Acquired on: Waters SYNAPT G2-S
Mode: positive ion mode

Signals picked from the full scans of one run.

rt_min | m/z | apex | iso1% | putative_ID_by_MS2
3.86 | 118.065 | 2.9e3 | - |
3.86 | 251.126 | 2.3e3 | - |
3.86 | 171.080 | 1.9e3 | - |
3.86 | 407.131 | 1.7e3 | - |
3.92 | 185.115 | 4.9e3 | - |
3.92 | 273.075 | 2.8e3 | - |
4.00 | 421.146 | 7.8e5 | 18 |
4.00 | 159.117 | 3.0e5 | 10 |
4.00 | 205.122 | 2.1e5 | - | C13H17O2+
4.00 | 245.114 | 1.5e5 | - |
4.00 | 163.075 | 9.2e4 | - | C10H11O2+
4.00 | 117.070 | 9.2e4 | 9 |
4.00 | 381.153 | 7.5e4 | 20 |
4.00 | 416.190 | 6.7e4 | - |
4.00 | 617.214 | 3.7e4 | - |
4.00 | 147.080 | 2.0e4 | - |
4.00 | 177.127 | 1.8e4 | - |
4.00 | 107.049 | 1.8e4 | - |
4.00 | 115.054 | 1.7e4 | - |
4.00 | 299.127 | 1.6e4 | - |
4.00 | 131.085 | 1.6e4 | - |
4.00 | 129.069 | 1.5e4 | - |
4.00 | 177.091 | 1.3e4 | - |
4.00 | 459.195 | 1.1e4 | - |
4.00 | 187.111 | 8.9e3 | - |
4.00 | 128.062 | 8.7e3 | - |
4.00 | 119.085 | 8.6e3 | - |
4.00 | 183.117 | 8.0e3 | - |
4.00 | 452.074 | 7.4e3 | 41 |
4.00 | 281.117 | 7.0e3 | - |
4.00 | 409.131 | 5.7e3 | - |
4.00 | 833.280 | 5.5e3 | - |
4.00 | 335.147 | 5.2e3 | - |
4.00 | 201.127 | 4.9e3 | - |
4.00 | 399.163 | 4.9e3 | - |
4.00 | 105.070 | 4.8e3 | - |
4.00 | 439.119 | 4.6e3 | - |
4.00 | 116.060 | 3.6e3 | - |
4.00 | 253.122 | 3.5e3 | - |
4.00 | 144.093 | 3.5e3 | - |
4.00 | 130.076 | 3.4e3 | - |
4.00 | 841.285 | 3.3e3 | 39 |
4.00 | 157.101 | 3.1e3 | - |
4.00 | 235.111 | 2.9e3 | - |
4.00 | 135.080 | 2.8e3 | - |
4.00 | 171.117 | 2.8e3 | - |
4.00 | 201.049 | 2.7e3 | - |
4.00 | 145.065 | 2.7e3 | - |
4.00 | 141.070 | 2.4e3 | - |
4.00 | 143.085 | 2.4e3 | - |
4.00 | 195.116 | 2.3e3 | - |
4.00 | 512.106 | 2.2e3 | - |
4.00 | 303.054 | 1.9e3 | - |
4.00 | 289.143 | 1.8e3 | - |
4.00 | 155.085 | 1.7e3 | - |
4.00 | 277.050 | 1.7e3 | - |
4.00 | 419.099 | 1.5e3 | - |
4.00 | 152.062 | 1.4e3 | - |
4.00 | 455.081 | 1.3e3 | - |
4.00 | 179.054 | 1.3e3 | - |
4.06 | 367.135 | 9.9e3 | - |
4.06 | 141.018 | 3.0e3 | - |
4.06 | 265.104 | 2.8e3 | - |
4.14 | 435.124 | 3.7e5 | 18 |
4.14 | 395.132 | 2.2e5 | 17 |
4.14 | 191.106 | 1.3e5 | 12 | C12H15O2+
4.14 | 847.259 | 3.8e4 | - |
4.14 | 377.121 | 2.5e4 | 18 |
4.14 | 359.111 | 1.7e4 | 18 |
4.14 | 226.048 | 1.7e4 | 16 |
4.14 | 451.095 | 1.7e4 | 20 |
4.14 | 145.101 | 1.3e4 | 12 |
4.14 | 317.069 | 7.0e3 | - |
4.14 | 417.114 | 6.6e3 | - |
4.14 | 173.096 | 6.6e3 | 14 |
4.14 | 303.121 | 5.7e3 | - |
4.14 | 849.258 | 5.5e3 | - |
4.14 | 349.127 | 5.0e3 | - |
4.14 | 391.068 | 4.7e3 | - |
4.14 | 457.106 | 3.8e3 | - |
4.14 | 469.062 | 2.8e3 | - |
4.14 | 466.053 | 2.8e3 | - |
4.14 | 313.106 | 2.6e3 | - |
4.14 | 203.045 | 2.5e3 | - |
4.14 | 433.079 | 2.4e3 | - |
4.14 | 473.175 | 2.3e3 | - |
4.14 | 341.101 | 2.1e3 | - |
4.14 | 358.048 | 2.0e3 | - |
4.14 | 413.264 | 1.9e3 | 28 |
4.14 | 526.085 | 1.9e3 | - |
4.14 | 229.053 | 1.4e3 | - |
4.14 | 438.133 | 1.4e3 | - |
4.19 | 276.121 | 4.9e3 | - |
4.19 | 331.117 | 4.4e3 | 27 |
4.19 | 507.080 | 3.0e3 | - |
4.19 | 201.091 | 2.0e3 | - |
4.19 | 315.122 | 1.5e3 | - |
4.19 | 217.044 | 1.5e3 | - |
4.33 | 271.165 | 1.5e5 | - |
4.33 | 309.119 | 7.0e3 | - |
4.33 | 130.065 | 5.5e3 | - |
4.33 | 155.061 | 2.5e3 | - |
4.33 | 355.171 | 1.4e3 | - |
4.39 | 193.062 | 1.2e4 | - |
4.39 | 431.121 | 5.0e3 | - |
4.39 | 171.081 | 2.1e3 | - |
4.39 | 281.076 | 2.1e3 | - |
4.39 | 143.085 | 1.8e3 | - |
4.39 | 235.096 | 1.5e3 | - |
4.39 | 173.055 | 1.3e3 | - |
4.67 | 311.114 | 1.6e4 | - |
4.67 | 293.105 | 7.6e3 | - |
4.86 | 191.106 | 2.0e3 | - |
4.94 | 369.151 | 1.3e4 | - |
4.94 | 229.141 | 3.3e3 | - |
4.94 | 247.130 | 1.6e3 | - |
4.94 | 159.957 | 1.5e3 | - |
4.94 | 151.076 | 1.5e3 | - |
5.00 | 303.086 | 5.3e4 | - |
5.00 | 501.099 | 1.6e4 | - |
5.00 | 267.120 | 1.1e4 | - |
5.00 | 203.107 | 2.0e3 | - |
5.00 | 177.055 | 1.8e3 | - |
5.00 | 209.117 | 1.6e3 | - |
5.00 | 126.971 | 1.6e3 | - |
5.07 | 421.145 | 3.3e4 | 19 |
5.07 | 177.127 | 7.1e3 | 8 |
5.07 | 159.117 | 6.4e3 | - |
5.07 | 245.115 | 4.0e3 | - |
5.07 | 437.112 | 3.7e3 | - |
5.07 | 117.070 | 2.7e3 | - |
5.07 | 443.127 | 1.6e3 | - |
5.13 | 450.174 | 4.5e4 | - | C22H28NO9+
5.13 | 461.105 | 4.1e3 | - |
5.13 | 141.959 | 1.3e3 | - |
5.19 | 286.201 | 7.6e5 | 14 |
5.19 | 227.128 | 2.4e4 | - |
5.19 | 144.102 | 2.1e3 | - |
5.19 | 125.986 | 1.8e3 | - |
5.19 | 249.109 | 1.6e3 | - |
5.27 | 195.912 | 2.5e3 | - |
5.27 | 297.167 | 2.1e3 | - |
5.27 | 118.086 | 1.5e3 | - |
5.27 | 235.169 | 1.3e3 | 21 |
5.32 | 137.988 | 3.6e3 | 10 |
5.32 | 113.964 | 2.9e3 | - |
5.40 | 407.130 | 1.4e3 | - |
5.46 | 170.060 | 4.3e4 | - |
5.46 | 463.156 | 3.3e4 | - |
5.46 | 151.075 | 1.1e4 | - |
5.46 | 247.132 | 6.9e3 | 20 |
5.46 | 299.127 | 3.6e3 | - |
5.46 | 115.054 | 2.6e3 | - |
5.46 | 317.138 | 1.6e3 | - |
5.46 | 359.079 | 1.3e3 | - |
5.54 | 421.145 | 7.5e4 | 19 |
5.54 | 159.117 | 2.5e4 | 14 |
5.54 | 328.211 | 4.7e3 | - |
5.54 | 437.116 | 3.8e3 | 18 |
5.54 | 225.148 | 2.9e3 | - |
5.54 | 377.090 | 2.8e3 | - |
5.54 | 443.127 | 2.7e3 | - |
5.54 | 345.132 | 2.5e3 | - |
5.54 | 163.075 | 2.4e3 | - |
5.54 | 210.054 | 2.2e3 | - |
5.54 | 403.135 | 1.8e3 | - |
5.54 | 333.062 | 1.7e3 | - |
5.60 | 363.143 | 3.4e4 | 22 | C19H23O7+
5.60 | 281.117 | 2.6e3 | 17 |
5.60 | 327.122 | 2.3e3 | - |
5.60 | 172.976 | 2.3e3 | - |
5.60 | 452.075 | 1.9e3 | - |
5.60 | 409.145 | 1.9e3 | - |
5.60 | 199.112 | 1.8e3 | - |
5.60 | 219.059 | 1.6e3 | - |
5.60 | 253.122 | 1.6e3 | - |
5.60 | 400.126 | 1.4e3 | - |
5.65 | 286.201 | 1.2e4 | 16 |
5.65 | 407.166 | 4.4e3 | - |
5.65 | 369.150 | 4.0e3 | - |
5.65 | 295.153 | 1.9e3 | - |
5.73 | 201.130 | 2.0e3 | - |
5.73 | 297.166 | 1.5e3 | - |
5.73 | 139.988 | 1.4e3 | - |
5.79 | 245.114 | 8.7e3 | - |
5.79 | 416.190 | 2.2e3 | - |
5.79 | 221.117 | 1.8e3 | - |
5.79 | 231.100 | 1.6e3 | - |
6.13 | 273.076 | 6.7e3 | - |
6.13 | 135.064 | 4.2e3 | - |
6.21 | 313.095 | 2.0e4 | - |
6.27 | 145.044 | 2.2e5 | - |
6.27 | 235.036 | 7.4e3 | - |
6.27 | 105.028 | 4.3e3 | - |
6.27 | 143.029 | 4.0e3 | - |
6.27 | 437.004 | 3.1e3 | - |
6.27 | 133.048 | 3.1e3 | - |
6.27 | 118.018 | 3.0e3 | - |
6.27 | 135.027 | 2.6e3 | - |
6.27 | 354.086 | 2.4e3 | - |
